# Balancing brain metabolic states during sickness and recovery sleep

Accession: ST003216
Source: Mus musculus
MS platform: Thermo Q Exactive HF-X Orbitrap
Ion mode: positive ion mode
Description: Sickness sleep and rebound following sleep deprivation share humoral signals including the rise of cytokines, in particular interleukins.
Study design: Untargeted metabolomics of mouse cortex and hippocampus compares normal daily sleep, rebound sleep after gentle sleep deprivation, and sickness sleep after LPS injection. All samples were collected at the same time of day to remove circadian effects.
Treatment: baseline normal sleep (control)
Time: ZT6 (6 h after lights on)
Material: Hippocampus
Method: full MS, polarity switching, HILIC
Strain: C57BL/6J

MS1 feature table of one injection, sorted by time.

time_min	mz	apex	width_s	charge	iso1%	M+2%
24.21	73.076	2.9e5	8	-	-	-
24.29	194.085	3.8e6	30	-	-	-
24.35	217.107	2.5e6	175	-	-	-
24.35	136.022	1.1e6	47	-	-	-
24.42	239.139	4.7e6	5	-	-	-
24.44	125.071	3.3e6	5	-	-	-
24.46	98.071	1.7e6	5	-	-	-
24.46	140.082	8.3e5	5	-	-	-
24.46	112.087	6.8e5	5	-	-	-
24.46	122.071	6.0e5	5	-	-	-
24.46	110.071	5.9e5	5	-	-	-
24.46	137.082	5.4e5	6	-	-	-
24.46	179.093	4.1e5	7	-	-	-
24.46	97.076	3.5e5	5	-	-	-
24.46	152.082	3.4e5	5	-	-	-
24.46	165.077	3.1e5	7	-	-	-
24.46	123.067	3.0e5	8	-	-	-
24.46	136.087	3.0e5	5	-	-	-
24.46	163.098	3.0e5	5	-	-	-
24.46	126.066	2.9e5	6	-	-	-
24.46	138.066	2.7e5	8	-	-	-
24.54	125.071	3.9e6	15	-	-	-
24.54	194.085	3.6e6	6	-	-	-
24.58	135.102	2.9e6	38	-	-	-
24.63	140.082	6.9e5	5	-	-	-
24.67	194.085	3.9e6	9	-	-	-
24.67	136.022	1.1e6	24	-	-	-
24.69	239.139	4.4e6	5	-	-	-
24.73	104.071	4.5e6	11	-	-	-
24.73	212.089	2.4e5	24	-	-	-
24.75	239.139	4.5e6	8	-	-	-
24.75	194.085	4.0e6	5	-	-	-
24.77	85.076	9.9e5	5	-	-	-
24.84	85.076	2.5e6	5	-	-	-
24.84	98.071	1.0e6	5	-	-	-
24.84	103.087	6.4e5	8	-	-	-
24.84	110.071	6.3e5	5	-	-	-
24.84	101.035	2.9e5	7	-	-	-
24.84	87.055	2.7e5	5	-	-	-
24.90	239.139	4.7e6	26	-	-	-
24.90	104.071	4.4e6	6	-	-	-
24.90	132.102	1.2e6	8	-	-	-
25.02	104.071	4.7e6	11	-	-	-
25.02	210.134	1.2e6	195	-	-	-
25.03	86.060	9.9e5	41	-	-	-
25.07	136.022	1.1e6	17	-	-	-
25.09	98.071	8.8e5	5	-	-	-
25.09	85.076	6.2e5	5	-	-	-
25.09	112.087	5.2e5	6	-	-	-
25.17	194.085	4.2e6	13	-	-	-
25.17	125.071	3.7e6	46	-	-	-
25.17	132.102	1.4e6	24	-	-	-
25.17	166.097	1.2e6	33	-	-	-
25.17	85.076	7.5e5	5	-	-	-
25.17	112.087	5.8e5	5	-	-	-
25.17	110.071	4.8e5	7	-	-	-
25.17	122.071	4.1e5	5	-	-	-
25.17	97.076	3.5e5	5	-	-	-
25.17	111.092	2.6e5	15	-	-	-
25.17	137.082	2.5e5	9	-	-	-
25.23	130.159	3.1e6	73	-	-	-
25.26	136.022	9.9e5	6	-	-	-
25.28	83.060	8.4e5	8	-	-	-
25.28	85.076	7.7e5	5	-	-	-
25.28	103.087	2.7e5	6	-	-	-
25.32	239.139	4.6e6	5	-	-	-
25.32	135.102	2.8e6	10	-	-	-
25.42	239.139	4.3e6	8	-	-	-
25.44	135.102	2.7e6	6	-	-	-
25.45	194.085	4.3e6	11	-	-	-
25.47	86.060	9.4e5	13	-	-	-
25.53	132.102	1.3e6	25	-	-	-
25.55	171.113	5.1e6	259	-	-	-
25.55	125.071	4.1e6	29	-	-	-
25.55	118.086	3.5e6	126	-	-	-
25.55	190.107	1.9e6	133	-	-	-
25.55	85.076	9.4e5	5	-	-	-
25.55	110.071	5.3e5	5	-	-	-
25.63	135.102	2.9e6	15	-	-	-
25.65	86.060	9.4e5	13	-	-	-
25.66	112.087	6.1e5	5	-	-	-
25.66	97.076	3.6e5	5	-	-	-
25.70	239.139	4.6e6	22	-	-	-
25.70	194.085	4.5e6	15	-	-	-
25.70	130.159	3.6e6	25	-	-	-
25.80	104.071	5.5e6	10	-	-	-
25.91	85.076	1.7e6	5	-	-	-
25.91	98.071	1.0e6	5	-	-	-
25.91	110.071	5.7e5	5	-	-	-
25.91	103.087	4.5e5	6	-	-	-
25.93	104.071	5.1e6	6	-	-	-
25.93	130.159	4.0e6	14	-	-	-
